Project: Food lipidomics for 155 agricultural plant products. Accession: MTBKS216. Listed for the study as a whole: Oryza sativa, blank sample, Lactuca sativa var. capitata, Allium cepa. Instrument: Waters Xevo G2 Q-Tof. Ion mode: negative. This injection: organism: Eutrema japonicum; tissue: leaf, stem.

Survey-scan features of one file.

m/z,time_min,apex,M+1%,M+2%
754.410,5.42,2.1e2,-,-
869.599,5.43,2.7e2,-,-
299.194,5.43,2.4e2,-,-
820.581,5.43,1.6e2,-,-
732.448,5.44,2.4e2,-,-
704.576,5.44,2.3e2,-,-
975.725,5.44,5.3e2,-,-
826.576,5.44,4.8e2,-,-
941.519,5.44,2.9e2,-,-
789.422,5.44,2.2e2,-,-
144.927,5.44,1.9e2,-,-
674.558,5.45,2.0e2,-,-
703.577,5.45,1.9e2,-,-
853.608,5.45,5.5e2,-,-
136.055,5.45,2.2e2,-,-
953.506,5.45,1.7e2,-,-
700.590,5.45,5.9e2,-,-
786.645,5.45,2.8e2,-,-
882.612,5.46,5.7e2,-,-
821.597,5.46,5.6e2,-,-
747.631,5.46,4.5e2,-,-
134.895,5.46,2.9e2,-,-
663.612,5.46,2.8e2,-,-
699.497,5.46,2.7e2,-,-
746.658,5.46,2.6e2,-,-
1001.763,5.46,2.0e2,-,-
712.606,5.46,6.2e2,-,-
144.923,5.46,1.5e2,-,-
870.623,5.47,5.0e2,-,-
322.712,5.47,3.7e2,-,-
625.491,5.47,2.1e2,-,-
1055.727,5.47,1.8e2,-,-
980.713,5.47,1.6e2,-,-
885.625,5.47,1.5e2,-,-
870.642,5.48,3.1e2,-,-
106.040,5.48,1.6e2,-,-
1104.672,5.48,5.7e2,-,-
1165.682,5.48,5.4e2,-,-
1066.729,5.50,2.6e2,-,-
892.662,5.51,5.3e2,59,83
1090.719,5.51,3.2e2,-,-
159.981,5.51,2.9e2,-,-
320.714,5.51,2.2e2,-,-
156.983,5.51,2.2e2,-,-
919.684,5.53,5.7e2,-,-
996.572,5.53,5.0e2,74,-
1103.676,5.53,4.8e2,-,-
515.451,5.53,4.3e2,-,-
144.882,5.53,2.8e2,-,-
857.601,5.53,2.7e2,-,-
123.054,5.53,2.6e2,-,-
856.695,5.54,5.2e2,-,-
812.586,5.55,3.1e2,-,-
299.198,5.55,2.7e2,-,-
137.035,5.55,1.9e2,-,-
995.581,5.56,6.4e2,-,-
954.526,5.56,6.4e2,53,-
650.423,5.56,5.2e2,-,-
879.640,5.56,3.0e2,-,-
1011.575,5.56,1.4e2,-,-
1000.737,5.57,3.9e2,-,-
869.618,5.57,3.3e2,-,-
927.502,5.57,3.0e2,-,-
1053.507,5.57,2.8e2,-,-
180.838,5.59,7.1e2,-,-
754.429,5.59,3.6e2,-,-
927.488,5.59,3.6e2,35,-
1005.527,5.59,2.0e2,-,-
1005.721,5.60,6.8e2,-,-
698.480,5.60,4.3e2,-,-
793.441,5.60,3.1e2,-,-
694.464,5.60,5.9e2,-,-
1051.498,5.60,4.3e2,-,-
699.493,5.60,3.6e2,-,-
708.619,5.60,2.5e2,-,-
872.678,5.61,3.4e2,-,-
952.712,5.61,2.9e2,90,-
868.604,5.61,1.9e2,-,-
956.533,5.62,3.5e2,-,-
889.674,5.62,2.9e2,-,-
1001.749,5.62,1.9e2,-,-
684.608,5.62,2.3e2,-,-
899.655,5.63,5.4e2,-,-
320.716,5.63,3.4e2,-,-
826.562,5.63,3.3e2,-,-
673.471,5.63,4.0e2,-,-
976.555,5.63,3.2e2,-,-
1000.746,5.63,3.0e2,-,-
723.485,5.63,1.6e2,-,-
109.042,5.63,4.8e2,-,-
324.713,5.63,2.5e2,-,-
1028.710,5.63,1.6e2,-,-
831.671,5.64,4.0e2,-,-
793.368,5.64,2.0e2,-,-
710.642,5.64,3.4e2,-,-
562.497,5.64,1.9e2,-,-
911.654,5.64,1.6e2,-,-
751.563,5.64,1.5e2,-,-
732.442,5.65,3.1e2,-,-
924.661,5.65,2.0e2,-,-
638.595,5.65,6.5e2,32,-
710.626,5.65,6.3e2,-,-
299.202,5.65,4.8e2,-,-
159.978,5.66,2.0e2,-,-
767.403,5.66,3.8e2,-,-
842.621,5.66,3.7e2,-,-
673.485,5.66,2.5e2,-,-
759.436,5.66,2.3e2,-,-
868.615,5.66,2.1e2,72,-
719.600,5.67,6.2e2,-,-
1113.582,5.67,2.2e2,-,-
843.622,5.68,4.1e2,-,-
1098.586,5.68,3.7e2,-,-
774.597,5.68,3.4e2,-,-
1025.735,5.68,3.2e2,98,-
322.715,5.68,2.7e2,-,-
866.611,5.69,5.8e2,-,-
938.524,5.70,4.8e2,-,-
795.582,5.70,4.8e2,-,-
767.425,5.70,3.6e2,-,-
119.026,5.70,2.1e2,-,-
742.609,5.70,6.8e2,-,-
745.616,5.70,4.6e2,-,-
766.634,5.70,3.4e2,-,-
925.672,5.70,1.8e2,-,-
712.604,5.71,6.6e2,72,-
753.644,5.71,5.8e2,-,-
142.883,5.71,5.7e2,-,-
765.643,5.71,4.1e2,-,-
800.551,5.71,2.8e2,-,-
982.724,5.71,2.5e2,-,-
873.618,5.71,5.1e2,56,-
764.652,5.71,3.8e2,-,-
756.441,5.71,3.0e2,-,-
1026.754,5.71,1.9e2,-,-
770.635,5.72,6.5e2,-,-
707.640,5.72,3.5e2,-,-
793.414,5.72,1.7e2,-,-
809.612,5.72,6.8e2,-,-
698.495,5.72,5.0e2,-,-
842.578,5.72,4.1e2,-,-
896.621,5.72,3.4e2,-,-
843.627,5.72,3.0e2,-,-
121.042,5.72,2.4e2,-,-
938.538,5.73,5.1e2,-,-
976.727,5.73,4.5e2,93,35
852.639,5.73,3.4e2,-,-
724.627,5.73,3.0e2,-,-
322.711,5.73,1.8e2,-,-
136.053,5.73,3.0e2,-,-
893.618,5.73,2.6e2,-,-
822.525,5.73,2.0e2,-,-
672.471,5.73,4.9e2,-,-
1053.730,5.73,4.8e2,-,-
712.597,5.73,4.5e2,-,-
755.424,5.73,2.4e2,-,-
907.697,5.74,5.5e2,-,-
935.701,5.74,4.9e2,-,-
694.450,5.74,4.8e2,-,-
797.604,5.74,5.9e2,-,-
1568.195,5.74,2.1e2,-,-
767.421,5.74,1.4e2,-,-
667.430,5.75,1.9e2,-,-
1011.545,5.75,1.7e2,-,-
1032.704,5.75,3.0e2,-,-
485.275,5.75,2.0e2,-,-
887.632,5.75,1.7e2,-,-
909.682,5.75,6.0e2,-,-
809.596,5.75,3.2e2,-,-
1054.723,5.76,4.8e2,-,-
799.593,5.76,2.2e2,-,-
892.575,5.76,2.1e2,-,-
1050.559,5.76,1.8e2,-,-
968.675,5.77,5.0e2,-,-
812.616,5.77,4.8e2,-,-
922.586,5.77,3.4e2,-,-
952.532,5.77,2.0e2,-,-
984.706,5.77,1.9e2,-,-
1496.085,5.77,1.6e2,-,-
969.658,5.78,4.0e2,-,-
699.491,5.78,3.2e2,-,-
758.479,5.78,1.8e2,-,-
988.638,5.78,1.7e2,-,-
144.881,5.78,3.6e2,-,-
1002.736,5.78,3.5e2,-,-
925.555,5.78,3.1e2,-,-
180.841,5.79,6.0e2,-,-
798.614,5.79,3.1e2,-,-
754.425,5.79,2.4e2,-,-
159.974,5.79,2.3e2,-,-
1072.736,5.80,2.3e2,-,-
299.205,5.81,5.5e2,-,-
789.386,5.81,2.2e2,-,-
101.933,5.81,1.9e2,-,-
694.460,5.82,4.6e2,-,-
663.422,5.82,4.4e2,-,-
672.467,5.83,4.4e2,-,-
485.278,5.83,1.8e2,-,-
320.713,5.85,2.4e2,-,-
1093.742,5.85,2.3e2,-,-
